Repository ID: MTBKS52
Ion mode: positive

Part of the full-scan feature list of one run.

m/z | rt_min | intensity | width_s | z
119.055 | 0.07 | 5.1e0 | 3 | -
103.954 | 0.08 | 3.0e0 | 4 | -
186.959 | 0.09 | 5.2e1 | 4 | -
163.939 | 0.09 | 5.4e0 | 3 | -
157.050 | 0.10 | 4.1e0 | 5 | -
119.082 | 0.11 | 2.0e0 | 6 | -
118.951 | 0.13 | 8.1e0 | 3 | -
186.962 | 0.14 | 5.8e1 | 5 | -
135.958 | 0.14 | 8.1e0 | 4 | -
130.968 | 0.14 | 7.0e1 | 4 | -
195.923 | 0.14 | 5.1e0 | 5 | -
185.002 | 0.15 | 1.2e1 | 6 | -
117.936 | 0.15 | 1.1e1 | 5 | -
114.979 | 0.15 | 9.1e0 | 8 | -
156.965 | 0.16 | 1.2e1 | 4 | -
112.952 | 0.16 | 8.0e0 | 3 | -
102.021 | 0.17 | 1.0e1 | 2 | -
154.969 | 0.18 | 9.6e0 | 5 | -
130.973 | 0.19 | 6.1e1 | 3 | -
110.016 | 0.19 | 3.0e0 | 7 | -
114.071 | 0.20 | 4.1e0 | 3 | -
107.073 | 0.21 | 4.1e0 | 5 | -
102.087 | 0.22 | 6.1e0 | 2 | -
101.052 | 0.25 | 6.3e0 | 5 | -
113.969 | 0.25 | 2.7e1 | 11 | -
145.929 | 0.26 | 1.2e1 | 4 | -
149.965 | 0.28 | 1.9e1 | 3 | -
100.944 | 0.30 | 4.1e0 | 5 | -
112.951 | 0.30 | 4.1e0 | 4 | -
163.944 | 0.32 | 8.1e0 | 6 | -
112.967 | 0.32 | 7.1e0 | 5 | -
221.049 | 0.32 | 4.1e0 | 7 | -
100.931 | 0.36 | 3.3e0 | 7 | -
147.969 | 0.36 | 3.0e0 | 6 | -
156.970 | 0.37 | 1.0e1 | 7 | -
390.839 | 0.37 | 2.0e0 | 7 | -
275.875 | 0.39 | 7.6e0 | 4 | -
129.969 | 0.39 | 2.0e0 | 4 | -
128.957 | 0.40 | 1.5e1 | 5 | -
533.781 | 0.40 | 3.0e0 | 3 | -
